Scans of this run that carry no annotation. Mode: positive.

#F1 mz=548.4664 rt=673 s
548.4646 100
546.3661 10
545.3987 8
142.9406 8
545.3698 7
257.2299 6
545.5784 6
532.4750 6
530.4573 4
546.4467 4
546.5383 4
366.3014 4
545.5410 3
454.8565 3
492.5563 3
522.2602 3
146.1219 2
296.3374 2
494.2506 2
520.2200 2
124.1289 2
425.2180 2
142.9611 2
243.9453 2
279.2513 2
292.2675 2
342.8680 2
244.2158 2
526.4622 2
257.1441 2
370.0689 2
529.2745 2
544.8826 2
546.5782 2
149.1399 2
251.1758 2

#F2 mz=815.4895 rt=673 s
747.5032 100
748.5052 39
749.5099 14
469.2767 14
261.2314 5
519.2949 4
811.5486 4
750.5107 4
769.4860 4
812.7487 4
447.2943 4
520.2915 3
520.3126 3
330.1665 3
299.0758 3
203.0549 3
555.3156 3
467.2581 3
473.1707 3
548.4844 3
636.4175 3
751.5621 3
533.2517 3
559.3940 3
283.1160 3
511.2571 3
811.7723 3
149.0184 3
286.2390 3
438.4985 3
559.4647 3
612.3776 3
649.3055 3
708.9908 3
745.5885 3
201.0830 2

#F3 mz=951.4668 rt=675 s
747.4998 100
748.5023 44
906.4636 24
769.4799 24
226.9528 22
749.5078 20
905.4576 16
815.4906 15
770.4897 14
509.2671 11
560.2893 11
907.4830 11
208.9249 9
948.6348 9
949.6552 9
424.0286 9
469.2774 9
520.2698 8
750.5128 8
893.5217 8
284.1685 8
491.2670 8
189.0235 8
494.5824 8
392.3523 7
656.5372 7
829.5355 7
748.6185 7
219.1268 6
299.2361 6
300.0802 6
527.3942 6
550.2570 6
587.2706 6
712.3864 6
948.5925 6

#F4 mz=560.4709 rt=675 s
285.2423 100
335.2579 49
560.4730 38
261.2235 36
545.4543 26
147.1124 20
279.2332 15
544.4737 15
260.2331 14
286.2451 10
274.2517 10
336.2598 10
177.1619 10
211.2046 9
135.1164 9
546.4554 8
208.1346 8
229.2151 8
265.2334 8
317.2509 8
224.9424 8
557.4844 8
558.4369 8
526.4586 7
353.2657 7
558.5722 7
131.0962 7
167.1432 7
109.1039 7
163.1513 7
193.1937 6
247.2296 6
463.4369 6
253.1891 6
326.2610 6
444.4533 6

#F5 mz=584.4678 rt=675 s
584.4645 100
582.4238 12
581.6699 12
582.4819 12
139.0615 10
155.0898 10
468.3988 10
250.1296 9
472.4220 9
581.4847 9
459.4352 8
548.3865 8
180.0693 8
494.5470 8
287.1421 7
402.2980 7
413.4236 7
568.8149 7
581.4409 6
566.4385 6
581.4278 6

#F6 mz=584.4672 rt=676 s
584.4637 100
581.4781 11
276.2756 6
350.0655 5
468.3639 5
582.4063 5
548.3346 5
582.9035 5
488.5013 5
582.6156 5
565.5106 5
107.9619 4
152.0339 4
296.8718 4
378.9082 4

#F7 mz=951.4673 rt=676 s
747.4999 100
748.5020 39
905.4462 22
469.2819 17
749.5076 16
769.4862 15
906.4561 12
470.2739 11
770.4960 11
949.6498 11
750.4966 10
947.7476 10
948.6141 9
185.0818 8
509.2796 8
448.3130 8
299.1016 8
319.1961 8
659.7379 8
158.9602 8
226.9525 8
928.2446 8
327.2181 7
333.1927 7
373.8493 7
629.4966 7
133.0605 7
323.2107 7
743.3774 7
260.0851 7
261.1229 7
281.0565 7
389.8525 7
947.6890 7
259.0847 7
266.1220 7

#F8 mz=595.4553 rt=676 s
595.4504 100
362.9224 14
593.5239 12
314.1033 10
282.2724 9
581.5300 9
577.6250 9
254.2540 8
203.1852 8
252.8767 8
511.2790 8
255.2864 7
492.5656 7
494.5572 7
146.1170 7
171.0724 7
328.2522 7
226.9507 7
135.0862 7
495.5827 7
311.2842 7
184.8883 6
593.4813 6
576.5685 6
592.4407 6
593.5677 6
593.4071 5
430.9186 4

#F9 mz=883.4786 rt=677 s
747.5002 100
748.5042 28
469.2707 13
749.5112 12
470.2830 9
880.6562 8
750.5088 7
519.2945 6
881.5026 5
447.2938 5
494.5525 5
837.4606 5
881.5638 5
802.4730 4
748.6187 4
152.0363 4
403.1962 4
469.9071 4
821.7584 4
152.0633 4
607.2949 4
548.2833 4
285.2380 4
435.1743 4
494.5155 4
270.1502 4
667.4540 4
499.2403 4
879.6834 4
144.1126 3
485.7515 3
489.3947 3
753.2099 3
148.9186 3
333.1964 3
641.9265 3

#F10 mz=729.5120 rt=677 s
729.5153 100
685.4346 27
727.5684 25
285.2422 16
725.5226 14
726.4734 11
335.2617 10
686.4468 9
406.8171 9
191.1389 9
226.9496 9
713.6451 9
417.2806 8
157.1063 8
187.1535 8
687.4437 8
727.7722 8
570.0397 7
605.2758 7
655.6138 7
424.2372 7
460.2627 7
521.3094 7
105.0657 7
337.2156 7
335.1320 7
437.2776 7
474.9208 7
525.5267 7
727.6362 7
185.8869 6
316.2587 6
572.5323 6
727.4537 6
328.2450 6
370.2675 6

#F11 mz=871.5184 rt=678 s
803.5251 100
804.5290 41
497.3087 17
805.5381 10
498.3041 9
806.5363 6
555.2529 5
547.2900 4
548.3005 4
793.5007 4
826.5146 4
871.5156 4
593.2795 3
592.2568 3
515.2592 3
827.5090 3
807.5469 3
803.9221 3
160.1115 3
521.2000 3
243.0807 2
505.9820 2
825.5073 2
533.2562 2
556.2545 2
259.0912 2
522.5953 2
641.4773 2
551.2720 2
573.4613 2
642.5111 2
330.2238 2
355.2755 2
869.5770 2
312.1555 2
499.3135 2

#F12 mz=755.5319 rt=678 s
755.5275 100
712.3863 13
753.5552 12
428.3421 8
752.5082 8
752.5573 8
506.2507 8
619.4843 8
314.2160 7
212.1706 7
620.3763 7
477.2525 7
337.2738 7
109.0981 6
545.1301 6
753.2312 6
202.1424 6
235.1262 6
348.2244 6
474.7427 6
542.4221 6
147.1170 6
187.0717 6
477.4308 6
535.4084 6
713.3971 6
753.1274 6
238.0375 6
752.6469 6
310.2280 6
711.3570 4
751.5087 4
753.6565 4

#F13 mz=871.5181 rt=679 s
803.5256 100
804.5333 47
497.3076 21
805.5349 21
871.5075 5
593.2724 5
319.1652 4
515.2656 4
498.3121 3
806.5469 3
533.2492 3
499.3221 3
547.2928 3
534.2582 3
825.5123 2
494.5584 2
869.5471 2
537.2981 2
794.4844 2
313.2706 2
808.8568 2
522.5872 2
343.2362 2
867.5632 2
562.2639 2
596.3629 2
498.4669 2
793.4835 2
608.3057 2
857.5578 2
201.0800 2
592.2641 2
435.3986 2
683.2967 2
661.4209 2
826.5851 2

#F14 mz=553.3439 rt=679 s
497.2804 100
498.2843 37
550.4698 15
441.2238 11
499.2818 11
551.4884 10
503.4651 10
534.5185 9
551.3976 8
550.6275 8
336.2843 8
532.4674 8
553.3382 7
534.4766 7
243.2151 7
551.5692 7
195.1718 7
266.2844 7
280.2664 7
282.3141 7
286.3128 6
443.3920 6
261.2002 6
328.2595 6
121.1029 6
119.0897 6
284.2588 6
277.1795 5
276.2691 5
492.5612 5
537.9863 5
263.2112 5
269.1958 5
551.3383 5
252.0532 5
329.2049 5

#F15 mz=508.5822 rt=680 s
508.5811 100
506.4526 5
506.5109 5
116.0555 5
506.3272 5
256.3048 5
284.2924 5
284.3408 5
492.5457 5
477.2877 4
487.8462 4
252.1543 4
282.3159 4
363.8055 4
95.0858 4
218.9175 4
254.2762 4
240.2661 4
441.3073 4
466.3932 4
213.1082 4
268.2595 4

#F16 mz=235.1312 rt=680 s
235.1310 100
191.1199 9
233.1259 7

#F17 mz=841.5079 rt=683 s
773.5178 100
774.5188 41
226.9525 23
775.5211 19
294.9389 17
777.5612 16
776.5719 14
795.4924 13
839.5535 13
495.2843 13
841.5192 11
164.9247 9
142.9419 8
796.4901 8
838.6235 8
774.5781 8
447.3738 8
158.9615 8
430.9219 8
839.6702 7
252.8785 6
494.5509 6
521.2958 6
522.5917 6
771.5019 6
229.1225 6
362.9269 6
498.3158 6
838.4435 6
770.3983 5
146.1146 5
167.0144 5
519.2892 5
313.2749 5
677.4547 5
456.1728 5

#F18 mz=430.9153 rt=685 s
226.9531 100
158.9638 15
429.3784 13
428.3093 8
427.3093 6
371.6631 6
227.0154 6
163.1201 6
428.2231 6
395.2669 5
235.2364 5
414.7275 5
227.9621 5
294.9388 4
429.3159 4
295.1496 4
297.0297 4
388.2118 4
270.8672 4
252.8766 4
429.2117 4

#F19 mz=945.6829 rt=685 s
945.6851 100
226.9532 12
494.5555 11
943.6245 8
943.7088 7
941.6929 7
539.2983 7
755.6030 7
805.5379 7
574.5155 6
504.8906 6
879.2667 6
468.2909 5
232.9079 5
538.4806 5
809.5366 5
569.4579 5
776.5809 5
254.0701 5
941.4991 5
235.1601 5
942.6843 5
290.1514 5
327.2255 5
779.5628 5
314.1881 5
687.3349 5
741.5827 5
146.1170 4
479.3206 4
588.3947 4
630.5161 4
898.5853 4
439.4996 4
584.4618 4
738.6101 4

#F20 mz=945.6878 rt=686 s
945.6876 100
943.6743 9
232.9117 3
756.5945 3
467.2971 2
257.1857 2
822.5459 2
250.1172 2
362.9264 2
390.2638 2
362.8075 2
428.1866 2
879.5548 2
117.0936 2
582.7988 2
755.5995 2
776.5604 2
422.8167 2
730.4659 2
799.5284 2
801.5332 2
434.2455 2
675.3817 2
891.4769 2
903.1204 2
498.2944 2
878.5870 2
933.6935 2
164.9147 2
261.1330 2
321.2910 2
446.3143 2
634.3909 2
754.5916 2
805.5625 2
897.4293 2

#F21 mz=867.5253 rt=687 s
799.5338 100
800.5353 66
801.5345 23
593.2760 22
821.5224 22
803.5254 21
521.3049 20
865.5865 17
804.5357 16
519.2963 12
592.2720 11
522.3060 10
180.1175 9
865.6887 9
433.2714 9
532.2276 9
726.9307 9
366.2579 8
800.3785 8
865.5035 8
243.0894 8
226.9465 8
337.2710 8
456.8539 8
533.2480 8
573.4576 8
259.0828 7
605.5609 7
296.1458 7
247.0295 7
319.2358 7
481.3265 7
562.2858 7
596.4585 7
314.3438 7
359.2150 7

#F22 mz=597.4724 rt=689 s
597.4698 100
595.4525 15
164.9180 9
594.5085 8
501.5023 5
362.9255 5
226.9540 4
282.3195 4
535.5317 4
595.3927 4
291.2067 4
530.4846 4
562.3680 4
326.7828 3
294.9416 3
109.0650 3
321.2157 3
498.3072 3
532.5025 3
148.1086 3
294.2476 3
377.1470 3
510.3301 3
513.3966 3
536.5641 3
595.6288 3
193.1558 3
441.2114 3
551.5134 3
582.4667 3
287.9993 3
392.8964 3
419.2510 3
461.1943 3
498.2717 3
536.5266 3

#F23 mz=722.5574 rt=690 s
722.5552 100
651.4452 15
719.8182 14
720.8193 14
719.4793 13
685.4373 12
390.3127 9
494.5602 9
658.5107 9
208.1345 8
720.5391 8
719.3952 8
720.5972 8
507.3043 8
720.4429 8
352.9016 8
508.5807 8
535.2776 7
231.1274 7
641.4429 7
683.3542 7
718.8162 7
495.5722 7
527.4716 7
650.4112 7
673.5357 7
386.2145 7
586.5110 7
589.3461 6
659.4776 6
542.5062 6
588.4575 6
719.5310 6
370.2869 6
376.2779 6
585.4534 6

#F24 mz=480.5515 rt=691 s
480.5486 100
243.9392 12
478.3962 11
363.7634 9
239.1509 8
478.5053 7
466.5315 7
172.8181 6
254.2893 5
464.5298 5
478.2960 5

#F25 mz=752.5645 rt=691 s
709.3793 100
711.3796 60
710.3809 42
752.5629 41
712.3789 27
749.5084 22
713.3878 15
748.5090 14
750.5326 12
750.3506 11
495.5758 11
511.2709 9
710.3112 9
750.3979 9
693.3574 9
736.5610 8
748.5958 8
653.2944 7
97.0287 7
258.3264 6
677.6749 6
169.1098 6
533.2574 6
173.0484 6
245.2777 6
241.1959 6
151.1470 6
521.2375 6
362.9303 6
199.1601 5
696.3622 5
482.5423 5
521.3011 5
708.9645 5
720.5063 5
749.3365 5

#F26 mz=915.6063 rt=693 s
915.6025 100
226.9507 19
912.6642 14
773.5245 13
774.5287 11
913.5923 11
515.3233 10
775.5244 10
913.7922 10
162.1127 10
495.5711 10
496.5634 9
426.3847 9
362.9341 9
326.8192 8
560.4305 8
776.5215 8
481.4108 8
505.8491 8
151.0346 8
855.9282 8
525.4584 8
427.2688 8
694.4086 8
430.2112 7
495.3799 7
621.2706 7
200.9562 7
369.2273 7
497.3309 7
637.4476 7
492.0676 7
850.6009 7
305.2014 7
355.1527 7
458.2206 7

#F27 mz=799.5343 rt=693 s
799.5338 100
497.3059 69
498.3138 41
498.8945 26
226.9494 25
635.3989 23
797.4969 23
797.5995 21
393.2284 21
786.4866 21
494.5624 20
797.7940 20
796.4955 18
321.2482 18
796.6070 18
239.2310 16
607.2666 15
263.1197 15
352.1733 15
472.1240 15
479.3649 15
760.8450 15
250.1771 15
636.4180 15
672.5143 15
583.3805 14
795.5458 14
559.4839 14
586.4997 14
97.0994 13
522.3015 13
562.1328 13
594.4360 13
642.4775 13
282.8149 13
396.2217 13

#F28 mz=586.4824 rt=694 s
586.4813 100
313.2715 15
584.4658 6
584.8710 5
333.2478 5
584.5422 4
584.3635 4
98.1060 4
583.6586 3
161.1359 3
175.1576 3
242.2106 3
135.1186 3
163.1125 3
231.1486 3
259.2058 3
429.4102 3
142.0795 2
271.2047 2
363.2205 2
555.3716 2
559.7798 2
566.5079 2
393.1924 2
474.3575 2
543.9861 2
548.3537 2
569.4605 2
583.5240 2
333.2766 2
147.1172 2
254.0638 2
316.0183 2
555.3293 2
575.2410 2
583.4629 2

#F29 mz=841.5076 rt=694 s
773.5165 100
774.5189 57
497.3125 22
775.5347 18
226.9507 17
498.2997 9
839.5941 8
795.5035 8
517.2780 7
430.9296 6
776.5427 6
294.9355 6
640.4151 5
839.5371 5
774.6213 5
518.2783 5
519.2805 5
838.7176 5
531.1394 5
259.0785 4
772.3280 4
839.6624 4
772.5493 4
773.3737 4
838.9514 4
301.1499 4
243.9328 4
538.1575 4
586.4691 4
475.3420 4
335.2670 4
345.1491 4
775.0836 4
185.0441 4
278.1846 4
133.0950 4

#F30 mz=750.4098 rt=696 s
709.3820 100
711.3812 44
710.3847 39
712.3826 20
747.5004 10
693.3406 7
713.3757 6
748.5085 5
695.3311 5
746.8482 4
694.3646 4
653.3210 3
747.4428 3
586.4832 3
315.0605 3
495.5674 2
709.4745 2
469.2697 2
491.2687 2
750.4119 2
695.3766 2
335.2600 2
226.9493 2
747.8497 2
494.5627 2
714.8007 2
122.0929 2
747.6700 2
447.2642 2
710.8889 2
563.3035 2
747.4124 2
140.0420 2
385.1674 2
587.4805 2
693.1608 2

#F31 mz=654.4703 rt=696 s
586.4806 100
587.4847 58
588.4892 12
651.4509 10
390.2974 6
608.4561 6
651.5544 6
188.1436 5
609.4647 5
226.9481 5
654.4775 5
589.5739 4
344.1444 4
585.3988 4
342.2459 4
439.2367 4
124.0868 4
385.1830 4
396.2058 4
558.4391 4
618.5302 4
397.2047 4
483.3165 4
587.9320 4
320.2572 4
354.2422 4
620.4204 4
372.4006 3
586.6201 3
593.8392 3
612.3140 3
147.0908 3
266.1777 3
447.9094 3
551.9862 3
591.7150 3

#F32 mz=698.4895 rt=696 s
698.4838 100
430.9071 24
695.5248 23
696.4384 21
226.9485 20
469.2762 20
431.9219 15
158.9619 15
565.4548 14
550.5095 13
116.0364 13
694.9174 13
297.2119 13
314.2838 12
566.8972 12
410.3823 12
607.5461 12
284.1922 12
424.7054 12
630.5319 12
637.5345 12
635.4233 11
587.4785 11
267.1234 10
441.2412 10
659.0082 10
696.3714 10
312.3004 10
447.3325 10
560.4681 10
599.4055 10
661.3503 10
634.4076 9
695.5649 9
470.2759 9
696.5549 8

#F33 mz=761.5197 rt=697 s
761.5170 100
697.4746 15
758.5276 15
469.2727 14
523.6091 13
237.9797 13
759.4983 12
759.6033 10
324.1907 10
697.4951 10
197.1653 9
252.2685 9
397.6689 9
413.2782 9
662.2668 9
352.8047 8
582.8805 8
247.0983 8
278.1450 8
519.3444 8
127.0777 8
508.5479 8
662.4409 8
504.3639 8
299.2659 8
483.3020 7
495.5703 7
623.4501 7
267.2253 7
757.5820 7
758.5812 7
601.5542 7
690.4399 7
522.5824 7
757.5264 7
520.2994 7

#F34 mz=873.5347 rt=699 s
805.5417 100
806.5444 34
497.3026 32
593.2651 31
871.5756 20
807.5480 15
594.2721 14
869.6952 14
498.3063 13
592.2709 12
533.2525 12
804.5281 12
598.4846 11
226.9494 10
827.5118 10
386.3440 9
533.3531 9
870.5276 9
808.5571 9
550.3050 8
600.4730 8
142.9469 7
534.2493 7
543.2719 7
801.5587 7
584.8859 7
637.4625 7
255.2137 7
232.9254 6
240.0536 6
566.3118 6
587.4301 6
665.4256 6
803.5264 6
551.3971 6
595.2952 6

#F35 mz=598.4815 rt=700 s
598.4792 100
596.4218 10
596.6279 10
145.1061 9
595.5007 8
362.9241 8
227.9645 7
441.3456 7
506.5653 7
266.2133 7
493.5549 7
134.0969 7
296.3444 6
578.4243 6
595.4518 6
403.3087 6
430.9048 6
439.2366 6
561.2787 6
193.0121 6
596.5287 6
147.0835 6
254.2893 6
282.3096 6
529.2883 6
554.9828 6
555.3225 6
566.4964 6
594.8143 6
274.2420 5
294.9441 5
406.2799 5
496.5676 5
492.5561 5
557.4471 5

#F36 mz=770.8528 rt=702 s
226.9501 100
497.3080 86
263.1311 57
498.9054 50
636.4252 33
313.2740 33
517.2802 29
634.8862 29
498.3103 28
766.4705 28
333.2380 26
768.5696 26
379.1945 22
233.0953 22
313.3174 22
281.1735 21
702.8679 21
431.2805 21
706.9727 21
766.5925 21
430.9208 20
301.1775 20
518.2888 19
607.2756 19
768.5199 19
768.6959 19
239.2415 19
449.2535 19
634.4124 19
703.5846 19
360.9708 18
404.1762 18
251.2072 18
401.2129 18
633.4181 18
421.3809 17

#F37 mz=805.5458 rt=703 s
805.5409 100
803.5254 54
497.3069 47
226.9510 24
498.9094 23
522.5914 22
313.2715 18
801.5554 14
499.3057 12
498.3149 12
495.5627 11
566.8824 11
158.9637 10
368.8802 10
801.6645 9
690.4952 8
185.0548 8
263.1241 8
430.9220 8
803.4343 8
105.0698 8
262.1628 8
401.2046 8
709.3521 7
611.2497 7
300.7837 7
378.1912 7
386.2652 7
517.3001 7
576.4968 7
567.8791 7
672.4460 7
421.1234 6
488.7655 6
531.4190 6
760.3223 6

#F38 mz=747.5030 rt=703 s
709.3803 100
710.3840 44
711.3797 28
693.3412 3
747.4958 3
694.3424 2
745.5613 2
712.3817 2
226.9496 2
494.5640 2
495.5619 2
678.4484 2
744.5823 2
469.2761 2
631.4210 2
695.3481 1
653.3218 1
521.2281 1
679.5768 1
708.0100 1
709.2363 1
709.5085 1
709.5856 1
744.5214 1

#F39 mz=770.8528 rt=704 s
497.3055 100
226.9525 64
498.3099 59
517.2726 47
313.2726 41
498.9081 36
473.0741 35
362.9246 34
239.2359 32
634.8788 32
345.1695 28
263.1204 27
768.5895 24
253.8860 24
185.0467 23
767.5807 23
474.0669 23
636.4370 23
224.1280 22
606.4174 22
516.4811 21
768.4827 21
333.2292 20
430.9146 20
700.2887 20
158.9636 20
700.4756 20
215.1410 19
230.9610 19
642.5571 19
756.6060 19
264.1286 18
511.2656 18
725.2457 18
710.5543 17
766.2553 17

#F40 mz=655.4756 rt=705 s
586.4773 100
587.4832 46
588.4843 14
608.4653 14
653.4373 8
355.1749 8
210.0772 8
454.2751 8
652.4221 8
583.5146 7
413.3467 7
651.9453 7
655.4774 7
261.0846 7
395.1761 7
449.1399 7
320.2606 6
591.3727 6
591.4722 6
137.0411 6
290.1346 6
555.5312 6
651.5287 6
401.2607 6
536.4415 6
590.4099 6
634.4958 6
652.5104 6
406.2156 6
105.0740 6
142.9373 5
315.9052 5
342.2417 5
521.4669 5
440.2250 5
589.4930 5

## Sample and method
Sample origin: Cyanobacteria
Acquired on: maXis
Preparation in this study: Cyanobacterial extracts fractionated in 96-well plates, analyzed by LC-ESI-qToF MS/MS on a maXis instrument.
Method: LC-ESI-qToF MS/MS, maXis
Study: Cyanobacteria
